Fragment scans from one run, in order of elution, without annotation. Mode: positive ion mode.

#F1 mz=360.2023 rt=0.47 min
360.2030(100) | 328.1768(8) | 268.8928(7) | 258.1349(7) | 225.7603(6) | 213.0402(9) | 185.0464(6) | 183.0660(9) | 169.0506(18) | 167.0349(8) | 149.8838(6) | 139.0401(17) | 125.0243(18) | 81.0341(7)

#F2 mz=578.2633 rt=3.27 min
578.2645(100) | 561.9848(2) | 413.1837(25) | 370.2524(2) | 335.1377(24) | 282.7431(2) | 248.1047(17) | 198.8835(3) | 91.8705(5)

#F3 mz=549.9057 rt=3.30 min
549.9065(13) | 416.6886(5) | 407.2503(4) | 119.0494(57) | 91.0545(100) | 82.8772(7) | 60.0816(5)

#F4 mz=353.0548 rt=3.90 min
353.0560(100) | 320.9693(6) | 271.1317(11) | 123.0813(10) | 121.0651(5) | 109.0653(14) | 69.0432(5) | 57.0662(4) | 50.9564(5)

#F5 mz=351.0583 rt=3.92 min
351.0576(100) | 271.1320(11) | 204.9871(5) | 132.1678(4) | 121.0657(5) | 109.0658(14) | 57.0343(5)

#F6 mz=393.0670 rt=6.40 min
393.0678(100) | 313.1434(14) | 172.9500(7) | 143.8223(6) | 109.0649(30) | 91.8716(13) | 60.9286(5)

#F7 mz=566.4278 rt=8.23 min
453.3459(8) | 450.2835(4) | 340.2623(8) | 255.1722(15) | 214.2263(4) | 196.1332(25) | 142.0866(80) | 114.0916(100) | 86.0971(14) | 57.0707(4)

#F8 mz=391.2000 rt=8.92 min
391.2018(24) | 350.2052(14) | 327.8625(7) | 322.1295(100) | 286.3055(7) | 279.0752(9) | 267.0739(13) | 193.1389(7) | 178.8239(6) | 149.0243(25) | 91.8649(8) | 86.0508(6) | 71.0861(6)

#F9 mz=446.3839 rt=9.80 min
446.3853(25) | 360.0299(38) | 359.0295(13) | 343.9988(5) | 342.0187(5) | 325.9883(3) | 226.0437(6) | 225.0435(9) | 168.0560(13) | 167.0558(32) | 150.0451(4) | 149.0452(12) | 114.0736(17) | 93.0369(4) | 92.0614(5) | 92.0570(12) | 91.0576(100) | 73.0472(21) | 60.0813(3) | 58.0657(8) | 57.0705(4)

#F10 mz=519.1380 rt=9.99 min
415.0378(8) | 359.0293(7) | 344.9773(17) | 299.0624(100) | 283.0312(16) | 281.0515(18) | 266.9998(7) | 239.0954(9) | 225.0435(9) | 223.0642(5) | 221.0849(4) | 190.0717(3) | 167.0558(58) | 149.0452(28) | 114.0735(6) | 91.0575(53) | 73.0472(20)

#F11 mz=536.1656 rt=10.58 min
415.0378(9) | 359.0292(7) | 344.9774(11) | 299.0626(100) | 283.0312(14) | 281.0515(13) | 267.0001(4) | 239.0955(9) | 225.0433(9) | 223.0643(4) | 190.0718(4) | 167.0558(55) | 149.0452(17) | 114.0738(6) | 91.0576(45) | 73.0472(10)

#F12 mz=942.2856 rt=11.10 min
431.0893(7) | 373.0995(6) | 361.0282(16) | 360.0322(7) | 359.0293(9) | 358.0705(7) | 357.0700(21) | 356.0725(18) | 355.0739(11) | 301.0634(15) | 300.0642(14) | 299.0653(15) | 287.0096(6) | 286.0106(7) | 285.0132(7) | 239.0789(16) | 238.0811(18) | 237.0800(41) | 227.0427(6) | 225.0444(13) | 224.0651(6) | 223.0646(10) | 167.0566(15) | 114.0743(10) | 93.0548(15) | 92.0570(7) | 91.0576(100) | 73.0473(23)

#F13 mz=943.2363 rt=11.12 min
431.0893(6) | 362.0294(8) | 361.0304(9) | 360.0316(6) | 359.0689(6) | 358.0722(11) | 357.0704(17) | 356.0733(8) | 355.0701(13) | 302.0636(5) | 301.0612(13) | 300.0657(10) | 299.0642(10) | 287.0100(9) | 239.0760(17) | 238.0812(18) | 237.0802(29) | 227.0416(6) | 226.0442(6) | 225.0437(7) | 169.0537(8) | 167.0560(16) | 149.0460(7) | 114.0741(17) | 93.0546(19) | 92.0574(12) | 91.0576(100) | 73.0473(18)

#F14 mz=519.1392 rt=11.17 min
359.0309(10) | 344.9776(22) | 341.0237(4) | 299.0625(100) | 283.0315(16) | 281.0542(12) | 267.0013(6) | 239.0976(6) | 225.0450(8) | 221.0879(4) | 190.0733(6) | 167.0559(49) | 149.0453(25) | 114.0738(5) | 91.0577(48) | 79.0215(3) | 73.0476(14)

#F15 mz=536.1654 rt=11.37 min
415.0391(11) | 359.0307(6) | 344.9789(14) | 299.0625(100) | 283.0325(15) | 281.0500(13) | 267.0010(3) | 239.0967(10) | 225.0452(7) | 223.0651(5) | 167.0560(53) | 149.0453(17) | 114.0745(3) | 91.0576(43) | 73.0475(8)

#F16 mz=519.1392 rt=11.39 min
500.5643(5) | 415.0381(12) | 389.1095(5) | 359.0330(6) | 344.9796(17) | 299.0626(100) | 283.0325(13) | 281.0534(15) | 267.0009(6) | 239.0967(6) | 225.0441(10) | 223.0675(7) | 203.8451(5) | 167.0558(59) | 165.1755(5) | 149.0462(18) | 91.0577(45) | 73.0475(14) | 69.0174(5)

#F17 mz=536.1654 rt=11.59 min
503.1081(6) | 415.0385(6) | 359.0296(7) | 344.9788(13) | 299.0626(100) | 283.0331(12) | 281.0529(11) | 239.0966(10) | 225.0448(7) | 167.0558(50) | 149.0450(13) | 91.0576(44) | 73.0476(9)

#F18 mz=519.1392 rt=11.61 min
509.9388(6) | 490.8502(5) | 467.4595(6) | 427.0862(7) | 344.9794(15) | 326.2296(6) | 308.0212(5) | 299.0930(8) | 299.0627(100) | 283.0329(10) | 281.0542(18) | 266.9986(8) | 225.0448(8) | 196.0650(6) | 167.0557(40) | 149.0459(17) | 97.0516(5) | 91.0575(47) | 85.1141(8) | 73.0475(6)

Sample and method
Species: Cyanobacteria
MS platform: Q Exactive
Extract: crude extract
Dataset: Cyanobacteria 2286 metabolomics on Q Exactive
Tags: Cyanobacteria
Repository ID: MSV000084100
